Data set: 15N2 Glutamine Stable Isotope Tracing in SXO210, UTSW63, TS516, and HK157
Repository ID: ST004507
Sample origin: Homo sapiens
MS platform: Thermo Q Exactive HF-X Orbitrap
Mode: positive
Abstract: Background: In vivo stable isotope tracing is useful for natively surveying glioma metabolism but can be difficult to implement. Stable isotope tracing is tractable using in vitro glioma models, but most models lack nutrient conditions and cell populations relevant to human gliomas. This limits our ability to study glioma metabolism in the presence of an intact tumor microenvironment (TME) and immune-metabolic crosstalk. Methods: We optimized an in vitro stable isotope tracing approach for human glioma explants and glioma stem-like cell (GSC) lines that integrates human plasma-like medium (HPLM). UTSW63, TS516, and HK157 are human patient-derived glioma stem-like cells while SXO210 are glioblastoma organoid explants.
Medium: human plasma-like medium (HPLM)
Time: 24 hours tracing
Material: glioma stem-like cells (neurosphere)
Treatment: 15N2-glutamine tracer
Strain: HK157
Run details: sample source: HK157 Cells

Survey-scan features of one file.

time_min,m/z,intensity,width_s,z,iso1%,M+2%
6.54,231.974,6.1e4,8,-,-,-
6.54,236.072,5.5e4,8,-,-,-
6.54,98.060,5.1e4,12,-,-,-
6.54,73.078,5.0e4,8,-,-,-
6.54,300.858,4.8e4,21,-,-,-
6.54,80.954,4.6e4,10,-,-,-
6.54,115.086,4.6e4,12,-,-,-
6.54,187.126,4.3e4,64,-,-,-
6.54,87.091,3.4e4,28,-,-,-
6.54,323.049,3.0e4,17,-,-,-
6.56,337.938,5.9e4,7,-,-,-
6.56,262.110,4.2e4,40,-,-,-
6.56,113.071,3.0e4,48,-,-,-
6.58,106.086,5.4e4,41,-,-,-
6.58,189.073,4.2e4,5,-,-,-
6.60,119.126,5.0e4,9,-,-,-
6.60,169.037,3.7e4,6,-,-,-
6.60,228.195,2.6e4,9,-,-,-
6.62,129.065,6.3e4,14,-,-,-
6.62,448.115,4.7e4,13,-,-,-
6.62,341.017,3.1e4,8,-,-,-
6.66,336.998,8.1e4,10,-,-,-
6.66,142.035,4.9e4,20,-,-,-
6.66,89.034,4.7e4,32,-,-,-
6.66,365.059,4.6e4,7,-,-,-
6.66,403.027,4.5e4,12,-,-,-
6.66,269.099,4.0e4,16,-,-,-
6.66,226.987,3.3e4,25,-,-,-
6.66,224.087,3.3e4,15,-,-,-
6.66,324.096,3.0e4,8,-,-,-
6.66,223.080,2.8e4,22,-,-,-
6.68,543.149,1.6e5,8,1,29,-
6.68,321.025,1.2e5,9,-,-,-
6.68,381.045,9.0e4,8,-,-,-
6.68,575.096,7.8e4,7,-,-,-
6.68,240.104,6.5e4,10,-,-,-
6.68,420.980,5.8e4,9,-,-,-
6.68,368.046,5.8e4,8,-,-,-
6.68,166.054,4.8e4,22,-,-,-
6.68,381.036,4.3e4,7,-,-,-
6.68,466.980,4.1e4,7,-,-,-
6.68,302.101,3.3e4,8,-,-,-
6.68,399.994,3.0e4,8,-,-,-
6.68,126.055,2.7e4,35,-,-,-
6.68,146.081,2.4e4,8,-,-,-
6.68,150.026,2.3e4,9,-,-,-
6.68,421.976,2.3e4,7,-,-,-
6.70,521.167,2.7e5,7,-,-,-
6.70,477.203,2.2e5,6,-,-,-
6.70,559.123,2.2e5,7,1,19,-
6.70,537.141,1.1e5,7,-,-,-
6.70,318.078,1.1e5,7,-,-,-
6.70,302.113,1.1e5,7,-,-,-
6.70,298.153,1.0e5,6,-,-,-
6.70,193.118,8.5e4,8,-,-,-
6.70,339.035,7.7e4,8,-,-,-
6.70,581.104,6.7e4,6,-,-,-
6.70,240.102,6.6e4,6,-,-,-
6.70,384.020,6.4e4,9,-,-,-
6.70,343.077,6.1e4,7,-,-,-
6.70,515.160,5.6e4,6,-,-,-
6.70,357.001,5.2e4,8,-,-,-
6.70,252.048,5.1e4,5,-,-,-
6.70,375.028,4.8e4,9,-,-,-
6.70,406.002,4.8e4,6,-,-,-
6.70,131.118,4.7e4,12,-,-,-
6.70,341.027,4.6e4,7,-,-,-
6.70,144.065,4.4e4,23,-,-,-
6.70,781.247,4.3e4,5,-,-,-
6.70,472.174,4.0e4,8,-,-,-
6.70,644.099,3.6e4,7,-,-,-
6.70,118.088,3.6e4,9,-,-,-
6.70,397.010,3.3e4,7,-,-,-
6.70,420.971,3.3e4,7,-,-,-
6.70,373.097,3.1e4,9,-,-,-
6.70,378.983,3.1e4,7,-,-,-
6.70,107.085,2.7e4,8,-,-,-
6.70,482.955,2.5e4,9,-,-,-
6.70,115.050,2.5e4,10,-,-,-
6.70,394.957,2.4e4,9,-,-,-
6.70,458.937,2.3e4,9,-,-,-
6.70,322.077,2.3e4,6,-,-,-
6.70,90.976,2.1e4,8,-,-,-
6.71,158.154,1.5e5,12,-,-,-
6.71,365.072,1.5e5,10,-,-,-
6.71,359.055,9.8e4,8,-,-,-
6.71,405.007,8.5e4,10,-,-,-
6.71,323.061,7.9e4,10,-,-,-
6.71,185.058,6.1e4,10,-,-,-
6.71,146.165,5.8e4,10,-,-,-
6.71,442.962,3.7e4,9,-,-,-
6.71,141.065,2.3e4,9,-,-,-
6.73,222.054,8.0e4,16,-,-,-
6.73,389.033,7.8e4,9,-,-,-
6.73,143.117,4.5e4,15,-,-,-
6.73,494.156,4.1e4,8,-,-,-
6.73,218.943,3.3e4,6,-,-,-
6.73,213.159,3.3e4,33,-,-,-
6.73,463.036,2.5e4,8,-,-,-
6.75,158.012,1.6e5,21,-,-,-
6.75,138.938,3.9e4,12,-,-,-
6.75,274.273,2.6e4,9,-,-,-
6.75,419.314,2.2e4,9,-,-,-
6.77,222.004,1.7e5,20,-,-,-
6.77,199.001,4.4e4,8,-,-,-
6.77,199.998,4.3e4,19,-,-,-
6.77,146.018,4.2e4,15,-,-,-
6.77,302.973,4.2e4,9,-,-,-
6.77,167.078,3.8e4,16,-,-,-
6.77,244.932,3.5e4,36,-,-,-
6.77,138.066,3.2e4,19,-,-,-
6.77,109.076,2.9e4,20,-,-,-
6.79,199.038,3.2e5,23,-,-,-
6.79,136.940,1.7e5,17,-,-,-
6.79,120.966,1.6e5,17,-,-,-
6.79,260.906,4.7e4,26,-,-,-
6.79,115.086,4.5e4,6,-,-,-
6.79,250.948,3.9e4,12,-,-,-
6.79,138.027,3.7e4,8,-,-,-
6.79,342.908,2.2e4,13,-,-,-
6.81,247.003,1.7e5,14,1,15,-
6.81,278.954,1.3e5,14,-,-,-
6.81,103.039,1.3e5,7,-,-,-
6.81,154.004,1.2e5,19,-,-,-
6.81,163.109,8.9e4,9,-,-,-
6.81,234.917,8.7e4,13,-,-,-
6.81,206.077,8.4e4,14,-,-,-
6.81,251.123,7.8e4,6,-,-,-
6.81,98.975,7.7e4,13,-,-,-
6.81,89.107,7.6e4,27,-,-,-
6.81,242.961,5.9e4,8,-,-,-
6.81,348.867,5.7e4,7,-,-,-
6.81,322.831,5.3e4,12,-,-,-
6.81,388.802,4.9e4,5,-,-,-
6.81,356.855,4.5e4,13,-,-,-
6.81,102.034,4.2e4,20,-,-,-
6.81,96.044,3.6e4,44,-,-,-
6.81,169.037,3.3e4,19,-,-,-
6.81,340.880,2.9e4,12,-,-,-
6.81,218.917,2.7e4,13,-,-,-
6.81,308.849,2.6e4,15,-,-,-
6.81,164.066,2.3e4,13,-,-,-
6.81,368.942,2.2e4,9,-,-,-
6.83,102.091,3.4e5,9,-,-,-
6.83,184.919,1.9e5,12,-,-,-
6.83,266.865,1.6e5,13,-,-,-
6.83,250.891,1.5e5,16,-,-,-
6.83,290.883,9.7e4,10,-,-,-
6.83,186.995,9.3e4,17,-,-,-
6.83,200.068,9.0e4,7,-,-,-
6.83,184.094,8.5e4,6,-,-,-
6.83,329.006,8.1e4,11,-,-,-
6.83,262.977,8.1e4,19,-,-,-
6.83,306.857,8.0e4,11,-,-,-
6.83,94.045,7.9e4,6,-,-,-
6.83,202.969,7.0e4,10,-,-,-
6.83,192.024,6.8e4,6,-,-,-
6.83,344.979,6.8e4,13,-,-,-
6.83,156.042,6.4e4,11,-,-,-
6.83,372.829,6.3e4,8,-,-,-
6.83,172.152,5.8e4,9,-,-,-
6.83,185.021,5.5e4,8,-,-,-
6.83,118.064,4.3e4,21,-,-,-
6.83,169.133,4.2e4,9,-,-,-
6.83,364.841,3.9e4,16,-,-,-
6.83,139.111,3.7e4,25,-,-,-
6.83,85.028,3.7e4,10,-,-,-
6.83,279.038,3.3e4,16,-,-,-
6.83,216.867,3.2e4,9,-,-,-
6.83,105.995,3.2e4,12,-,-,-
6.83,242.878,3.1e4,8,-,-,-
6.83,117.067,3.0e4,6,-,-,-
6.83,196.952,2.8e4,12,-,-,-
6.83,158.165,2.7e4,15,-,-,-
6.83,101.107,2.2e4,14,-,-,-
6.83,195.031,2.2e4,14,-,-,-
6.83,87.100,2.2e4,26,-,-,-
6.85,262.981,1.9e5,14,-,-,-
6.85,201.071,6.4e4,14,-,-,-
6.85,188.092,5.7e4,14,-,-,-
6.85,207.997,5.5e4,6,-,-,-
6.85,266.922,5.4e4,14,-,-,-
6.85,282.896,5.4e4,10,-,-,-
6.85,206.027,5.3e4,12,-,-,-
6.85,318.946,5.0e4,44,-,-,-
6.85,93.021,4.1e4,10,-,-,-
6.85,274.909,4.1e4,10,-,-,-
6.85,373.097,3.0e4,8,-,-,-
6.85,124.039,2.9e4,30,-,-,-
6.85,263.060,2.7e4,39,-,-,-
6.85,178.035,2.6e4,35,-,-,-
6.87,162.118,1.6e5,9,-,-,-
6.87,162.119,9.8e4,8,-,-,-
6.87,200.022,3.5e4,21,-,-,-
6.87,467.100,3.1e4,15,-,-,-
6.87,359.027,2.8e4,19,-,-,-
6.87,249.001,2.1e4,13,-,-,-
6.89,332.893,3.7e4,13,-,-,-
6.89,308.047,2.8e4,7,-,-,-
6.89,324.823,2.5e4,14,-,-,-
6.91,165.054,2.2e5,8,1,11,-
6.91,123.044,1.8e5,7,-,-,-
6.91,226.044,1.8e5,7,1,7,-
6.91,147.998,9.4e4,6,-,-,-
6.91,242.018,9.2e4,9,-,-,-
6.91,119.049,6.2e4,8,-,-,-
6.91,163.971,6.2e4,6,-,-,-
6.91,264.000,4.5e4,8,-,-,-
6.91,95.049,4.4e4,11,-,-,-
6.91,144.101,4.3e4,5,-,-,-
6.91,118.064,4.2e4,5,-,-,-
6.91,279.973,2.5e4,5,-,-,-
6.91,145.097,2.4e4,16,-,-,-
6.91,195.122,2.4e4,18,-,-,-
6.91,248.026,2.2e4,7,-,-,-
6.93,147.044,5.1e4,9,-,-,-
6.93,257.992,2.7e4,6,-,-,-
6.95,144.930,2.5e4,11,-,-,-
6.95,118.065,2.4e4,6,-,-,-
7.01,166.107,2.1e5,44,-,-,-
7.07,107.966,1.3e5,20,-,-,-
7.07,117.065,3.8e4,11,-,-,-
7.07,205.081,2.5e4,6,-,-,-
7.07,148.034,2.5e4,5,-,-,-
7.07,149.128,2.3e4,6,-,-,-
7.09,322.909,5.6e4,15,-,-,-
7.09,127.050,3.4e4,9,-,-,-
7.11,194.102,1.3e5,8,-,-,-
7.11,251.030,2.4e4,9,-,-,-
7.13,198.974,2.0e5,5,-,-,-
7.13,214.947,1.6e5,5,-,-,-
7.13,155.010,1.4e5,5,-,-,-
7.13,320.872,6.8e4,30,-,-,-
7.13,98.984,5.2e4,6,-,-,-
7.15,230.922,3.3e4,5,-,-,-
7.15,176.992,3.2e4,6,-,-,-
7.15,174.033,3.1e4,13,-,-,-
7.16,422.957,2.3e4,9,-,-,-
7.16,278.902,2.3e4,19,-,-,-
7.18,198.082,3.2e5,9,-,-,-
7.18,123.079,3.3e4,10,-,-,-
7.20,269.017,3.0e5,10,-,-,-
7.20,280.007,2.8e5,9,-,-,-
7.20,273.999,1.9e5,8,-,-,-
7.20,171.112,1.4e5,19,-,-,-
7.20,199.085,9.4e4,9,-,-,-
7.20,446.075,5.6e4,6,-,-,-
7.20,406.984,5.2e4,16,-,-,-
7.20,337.966,5.0e4,9,-,-,-
7.20,208.117,5.0e4,14,-,-,-
7.20,195.123,4.9e4,8,-,-,-
7.20,270.147,4.4e4,13,-,-,-
7.20,343.003,4.0e4,10,-,-,-
7.20,182.031,3.7e4,8,-,-,-
7.20,317.981,3.7e4,9,-,-,-
7.20,321.992,3.7e4,7,-,-,-
7.20,139.111,3.4e4,16,-,-,-
7.20,193.001,3.3e4,19,-,-,-
7.20,125.107,3.3e4,13,-,-,-
7.20,109.076,3.0e4,14,-,-,-
7.20,331.044,3.0e4,15,-,-,-
7.20,77.579,2.8e4,8,-,-,-
7.20,146.081,2.8e4,13,-,-,-
7.20,75.100,2.7e4,22,-,-,-
7.20,181.899,2.7e4,12,-,-,-
7.20,353.940,2.7e4,7,-,-,-
7.22,417.151,2.9e5,6,1,10,-
7.22,264.034,2.6e5,7,-,-,-
7.22,276.065,2.1e5,6,-,-,-
7.22,439.132,1.7e5,7,-,-,-
7.22,271.142,1.7e5,8,-,-,-
7.22,224.844,1.3e5,5,-,-,-
7.22,461.115,1.3e5,5,-,-,-
7.22,477.088,1.0e5,7,-,-,-
7.22,408.118,9.9e4,8,-,-,-
7.22,261.097,7.9e4,7,-,-,-
7.22,210.079,6.0e4,10,-,-,-
7.22,327.029,4.8e4,7,-,-,-
7.22,130.050,4.5e4,12,-,-,-
7.22,424.093,4.1e4,6,-,-,-
7.22,254.003,4.1e4,7,-,-,-
7.22,128.070,3.8e4,9,-,-,-
7.22,278.028,3.8e4,8,-,-,-
7.22,194.873,3.7e4,9,-,-,-
7.22,159.076,3.0e4,10,-,-,-
7.22,508.078,3.0e4,9,-,-,-
7.22,122.096,3.0e4,16,-,-,-
7.22,346.997,2.4e4,12,-,-,-
7.24,295.981,1.3e5,7,-,-,-
7.24,315.984,1.1e5,7,-,-,-
7.24,455.107,9.5e4,6,-,-,-
7.24,300.010,9.4e4,6,-,-,-
7.24,84.044,7.8e4,36,-,-,-
7.24,298.047,5.8e4,6,-,-,-
7.24,269.127,5.3e4,13,-,-,-
7.24,290.110,5.0e4,9,-,-,-
7.24,331.958,4.5e4,7,-,-,-
7.24,300.859,3.8e4,8,-,-,-
7.24,302.007,3.5e4,9,-,-,-
7.24,118.068,3.4e4,9,-,-,-
7.24,225.042,3.2e4,9,-,-,-
7.24,239.148,2.9e4,16,-,-,-
7.24,407.122,2.6e4,9,-,-,-
7.24,373.943,2.5e4,9,-,-,-
7.24,77.624,2.4e4,9,-,-,-
7.24,89.079,2.2e4,49,-,-,-
7.24,119.081,2.2e4,19,-,-,-
7.24,320.029,2.1e4,9,-,-,-
7.26,198.038,2.9e5,13,-,-,-
7.26,198.106,9.1e4,6,-,-,-
7.26,221.041,6.0e4,9,-,-,-
7.26,380.867,4.4e4,15,-,-,-
7.26,430.101,3.2e4,8,-,-,-
7.26,165.930,3.2e4,5,-,-,-
7.26,269.098,3.1e4,21,-,-,-
7.28,322.909,5.0e4,6,-,-,-
7.30,160.108,1.5e5,12,-,-,-
7.30,267.004,3.2e4,18,-,-,-
7.32,203.052,8.2e4,17,-,-,-
7.32,166.053,2.6e4,8,-,-,-
7.34,82.945,1.4e5,23,-,-,-
7.34,237.107,5.3e4,5,-,-,-
7.34,147.022,5.0e4,9,-,-,-
7.34,322.999,2.6e4,8,-,-,-
7.36,202.037,1.8e5,6,-,-,-
7.36,359.027,2.6e4,7,-,-,-
7.36,286.770,2.2e4,6,-,-,-
7.38,119.104,5.9e4,11,-,-,-
7.40,155.080,1.0e5,12,-,-,-
7.40,338.883,6.9e4,14,-,-,-
7.40,178.070,5.6e4,6,-,-,-
7.40,204.044,5.0e4,15,-,-,-
7.40,396.841,4.3e4,23,-,-,-
7.40,329.007,3.5e4,11,-,-,-
7.40,261.975,3.2e4,6,-,-,-
7.40,440.968,2.5e4,6,-,-,-
7.42,95.060,1.3e5,13,-,-,-
7.42,114.892,1.2e5,14,-,-,-
7.44,465.143,4.4e4,5,-,-,-
7.46,402.179,8.1e4,6,-,-,-
7.48,262.127,2.6e5,7,-,-,-
7.48,207.988,2.0e5,9,-,-,-
7.48,114.893,9.7e4,5,-,-,-
7.48,338.049,7.8e4,3,-,-,-
7.49,224.843,3.2e5,8,-,-,-
7.49,132.475,2.7e5,10,-,-,-
7.49,285.127,2.6e5,7,-,-,-
7.49,431.084,1.4e5,13,-,-,-
7.51,307.109,3.1e5,7,-,-,-
7.51,329.091,3.0e5,8,-,-,-
7.51,152.022,2.8e5,7,-,-,-
7.51,345.065,2.8e5,7,-,-,-
7.51,210.053,1.6e5,9,-,-,-
7.51,77.579,1.1e5,10,-,-,-
7.51,77.635,1.0e5,7,-,-,-
7.51,221.018,9.3e4,8,-,-,-
7.51,237.115,7.0e4,15,-,-,-
7.53,446.118,3.1e5,23,-,-,-
7.53,131.679,2.8e5,9,-,-,-
7.53,269.039,2.6e5,6,-,-,-
7.53,104.107,2.3e5,10,-,-,-
7.53,102.055,2.2e5,7,-,-,-
7.53,300.860,1.4e5,11,-,-,-
7.53,98.984,1.0e5,7,-,-,-
7.53,100.324,9.4e4,6,-,-,-
7.53,77.568,9.1e4,7,-,-,-
7.53,80.312,7.0e4,14,-,-,-
7.57,131.081,2.9e5,21,-,-,-
7.57,131.060,1.9e5,8,-,-,-
7.57,91.054,1.7e5,23,-,-,-
7.57,119.089,9.9e4,16,-,-,-
7.59,157.079,2.2e5,5,-,-,-
7.59,226.054,1.4e5,5,-,-,-
7.59,269.099,9.5e4,6,-,-,-
7.59,93.044,9.4e4,6,-,-,-
7.61,180.003,2.5e5,6,-,-,-
7.61,208.169,8.0e4,6,-,-,-
7.63,307.025,1.6e5,6,-,-,-
7.63,273.122,1.3e5,8,-,-,-
7.65,200.040,2.2e5,7,-,-,-
7.65,216.014,1.5e5,6,-,-,-
7.65,215.124,1.4e5,7,-,-,-
7.67,194.032,1.2e5,5,-,-,-
7.67,290.110,6.9e4,6,-,-,-
7.69,98.919,3.1e5,8,-,-,-
7.69,154.085,2.1e5,5,-,-,-
7.69,203.052,1.7e5,6,-,-,-
7.69,144.063,1.3e5,5,-,-,-
7.69,331.044,8.6e4,7,-,-,-
7.69,212.838,8.5e4,8,-,-,-
7.69,272.794,8.4e4,5,-,-,-
7.69,153.990,8.3e4,6,-,-,-
7.69,153.063,3.5e4,7,-,-,-
7.71,114.892,2.6e5,7,-,-,-
7.71,112.050,1.9e5,11,-,-,-
7.71,205.081,1.9e5,7,-,-,-
7.71,215.065,1.7e5,5,-,-,-
7.71,114.893,1.2e5,6,-,-,-
7.71,130.159,1.2e5,15,-,-,-
7.71,147.040,1.1e5,5,-,-,-
